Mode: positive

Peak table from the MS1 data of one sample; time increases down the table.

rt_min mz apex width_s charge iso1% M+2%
16.35 620.598 1.1e2 4 - - -
16.35 533.466 8.9e1 12 - - -
16.35 525.506 7.8e1 6 - - -
16.35 523.488 7.5e1 5 - - -
16.35 663.204 6.4e1 5 - - -
16.35 389.279 5.9e1 11 - - -
16.35 969.671 5.9e1 6 - - -
16.35 102.089 5.8e1 4 - - -
16.35 654.259 5.0e1 4 - - -
16.35 688.513 4.3e1 4 - - -
16.35 1113.722 3.0e1 2 - - -
16.35 596.600 9.6e1 10 - - -
16.35 621.269 9.0e1 5 - - -
16.35 632.603 8.4e1 7 - - -
16.35 273.163 7.3e1 6 - - -
16.35 678.671 7.2e1 6 - - -
16.35 544.455 7.0e1 5 - - -
16.35 964.716 6.7e1 7 - - -
16.35 694.278 5.0e1 4 - - -
16.35 382.328 4.0e1 4 - - -
16.35 1109.699 3.9e1 4 - - -
16.35 1008.731 3.6e1 4 - - -
16.36 622.272 1.3e2 5 - - -
16.36 671.268 1.1e2 5 1 62 -
16.36 554.553 9.6e1 12 - - -
16.36 638.271 8.9e1 4 - - -
16.36 645.244 8.4e1 5 - - -
16.36 607.864 7.2e1 3 - - -
16.36 921.678 6.7e1 4 - - -
16.36 678.271 5.8e1 4 - - -
16.36 498.497 5.6e1 5 - - -
16.36 637.265 5.1e1 3 - - -
16.36 704.537 4.8e1 8 - - -
16.37 467.411 1.1e2 7 - - -
16.37 584.483 1.1e2 12 - - -
16.37 673.284 9.6e1 5 - - -
16.37 559.477 7.2e1 4 - - -
16.37 689.265 5.6e1 4 - - -
16.37 705.264 5.3e1 3 - - -
16.37 663.459 4.4e1 7 - - -
16.37 1097.689 3.8e1 3 - - -
16.38 594.586 1.1e2 5 - - -
16.38 450.391 9.9e1 5 - - -
16.38 925.637 8.8e1 8 - - -
16.38 427.386 7.3e1 15 - - -
16.38 488.393 6.8e1 7 - - -
16.38 623.504 6.7e1 5 - - -
16.38 582.469 5.7e1 5 - - -
16.38 790.587 5.1e1 6 - - -
16.38 647.612 4.5e1 6 - - -
16.38 383.329 3.0e1 3 - - -
16.39 379.297 1.2e2 3 - - -
16.39 660.609 9.8e1 4 - - -
16.39 625.508 6.1e1 4 - - -
16.39 434.368 5.7e1 4 - - -
16.39 195.121 3.9e1 19 - - -
16.39 718.521 3.7e1 7 - - -
16.40 920.680 1.3e2 9 1 53 -
16.40 926.597 1.2e2 3 - - -
16.40 598.502 7.6e1 5 - - -
16.40 215.125 3.0e1 2 - - -
16.40 335.273 1.3e2 41 - - -
16.40 604.565 1.3e2 9 - - -
16.40 521.454 1.3e2 10 - - -
16.40 589.494 1.2e2 3 - - -
16.40 421.346 9.5e1 5 - - -
16.40 380.317 9.4e1 26 - - -
16.40 146.980 7.4e1 74 - - -
16.40 674.650 5.8e1 4 - - -
16.40 458.341 4.1e1 5 - - -
16.40 420.339 3.9e1 4 - - -
16.41 505.429 1.3e2 4 - - -
16.41 656.551 1.1e2 6 - - -
16.41 553.460 9.9e1 4 - - -
16.41 478.411 9.7e1 4 - - -
16.41 411.359 9.0e1 6 - - -
16.41 616.571 8.3e1 8 - - -
16.41 659.508 7.8e1 4 - - -
16.41 368.301 5.7e1 7 - - -
16.41 403.297 5.3e1 4 - - -
16.41 336.291 5.0e1 8 - - -
16.41 890.674 5.0e1 6 - - -
16.41 555.570 4.7e1 5 - - -
16.41 941.622 4.7e1 6 - - -
16.41 897.588 4.1e1 6 - - -
16.42 503.410 1.3e2 5 - - -
16.42 453.399 1.2e2 4 - - -
16.42 509.457 1.1e2 5 - - -
16.42 622.604 1.1e2 3 - - -
16.42 585.473 9.8e1 5 - - -
16.42 448.371 9.4e1 7 - - -
16.42 433.339 8.7e1 10 - - -
16.42 367.305 7.5e1 7 - - -
16.42 655.551 7.4e1 5 - - -
16.42 640.553 7.2e1 3 - - -
16.42 597.497 7.2e1 3 - - -
16.42 434.358 5.7e1 8 - - -
16.42 385.286 4.1e1 3 - - -
16.42 730.560 3.9e1 5 - - -
16.42 428.402 3.6e1 4 - - -
16.43 576.530 1.4e2 19 - - -
16.43 512.407 1.3e2 13 - - -
16.43 455.381 1.3e2 3 - - -
16.43 881.617 1.2e2 6 - - -
16.43 632.594 1.1e2 5 - - -
16.43 582.580 1.0e2 14 - - -
16.43 630.574 9.3e1 11 - - -
16.43 393.309 7.9e1 15 - - -
16.43 367.300 7.7e1 6 - - -
16.43 514.419 7.3e1 5 - - -
16.43 609.505 6.9e1 6 - - -
16.43 846.649 6.3e1 6 - - -
16.43 483.449 6.3e1 5 - - -
16.43 683.564 5.4e1 3 - - -
16.43 431.325 5.4e1 13 - - -
16.43 353.288 5.0e1 9 - - -
16.43 665.568 4.3e1 4 - - -
16.43 405.312 3.0e1 5 - - -
16.44 517.431 1.4e2 31 - - -
16.44 519.449 1.4e2 45 - - -
16.44 548.494 1.3e2 7 - - -
16.44 603.514 1.3e2 5 - - -
16.44 616.465 1.2e2 14 - - -
16.44 536.502 1.2e2 7 - - -
16.44 504.425 9.0e1 9 - - -
16.44 650.642 8.8e1 15 - - -
16.44 516.429 8.0e1 8 - - -
16.44 457.343 7.8e1 16 - - -
16.44 660.624 7.5e1 12 - - -
16.44 409.356 7.3e1 6 - - -
16.44 644.482 6.8e1 7 - - -
16.44 838.595 6.5e1 4 - - -
16.44 471.365 6.5e1 5 - - -
16.44 728.576 5.6e1 6 - - -
16.44 431.333 5.1e1 7 - - -
16.44 705.535 4.9e1 5 - - -
16.44 416.310 3.6e1 5 - - -
16.45 600.499 1.3e2 7 - - -
16.45 437.373 1.3e2 9 - - -
16.45 494.444 1.2e2 10 - - -
16.45 586.474 1.1e2 5 - - -
16.45 588.526 1.1e2 9 - - -
16.45 612.514 1.1e2 9 - - -
16.45 555.450 1.1e2 12 - - -
16.45 602.543 1.0e2 4 - - -
16.45 657.543 9.3e1 7 - - -
16.45 648.624 9.1e1 8 - - -
16.45 558.470 8.4e1 9 - - -
16.45 377.294 7.8e1 10 - - -
16.45 539.416 6.3e1 3 - - -
16.45 498.488 6.3e1 6 - - -
16.45 846.639 6.2e1 4 - - -
16.45 660.493 6.0e1 7 - - -
16.45 470.450 5.7e1 8 - - -
16.46 465.405 1.3e2 3 - - -
16.46 563.490 1.2e2 5 - - -
16.46 545.457 1.2e2 3 - - -
16.46 473.370 1.1e2 4 - - -
16.46 599.499 1.1e2 15 - - -
16.46 610.611 1.0e2 14 - - -
16.46 422.361 8.5e1 19 - - -
16.46 511.385 6.9e1 10 - - -
16.46 695.578 6.6e1 4 - - -
16.46 742.629 5.5e1 5 - - -
16.46 322.292 4.3e1 14 - - -
16.46 514.520 3.2e1 5 - - -
16.46 441.354 1.3e2 8 - - -
16.46 499.391 1.3e2 25 - - -
16.46 574.516 9.2e1 7 - - -
16.46 476.399 9.0e1 7 - - -
16.46 273.165 8.0e1 7 - - -
16.46 654.575 7.2e1 5 - - -
16.46 291.249 5.1e1 23 - - -
16.46 413.372 4.8e1 12 - - -
16.47 562.511 1.4e2 6 - - -
16.47 685.534 1.2e2 5 - - -
16.47 425.372 9.7e1 13 - - -
16.47 650.651 9.2e1 5 1 46 -
16.47 646.611 9.0e1 9 - - -
16.47 490.411 8.3e1 3 - - -
16.47 687.538 6.1e1 6 - - -
16.47 697.588 5.8e1 4 - - -
16.47 365.280 4.4e1 4 - - -
16.47 542.550 3.4e1 5 - - -
16.48 601.493 1.3e2 17 - - -
16.48 556.439 1.3e2 13 - - -
16.48 642.542 1.1e2 5 - - -
16.48 541.438 9.5e1 15 - - -
16.48 523.485 8.8e1 4 - - -
16.48 802.617 8.3e1 9 - - -
16.48 409.349 6.7e1 14 - - -
16.48 730.463 6.7e1 3 - - -
16.48 660.639 6.6e1 6 - - -
16.48 735.411 6.1e1 2 - - -
16.48 711.592 5.7e1 4 - - -
16.48 461.269 4.7e1 6 - - -
16.48 547.354 4.3e1 5 - - -
16.48 338.333 4.2e1 6 - - -
16.49 496.446 1.3e2 5 - - -
16.49 589.490 1.2e2 4 - - -
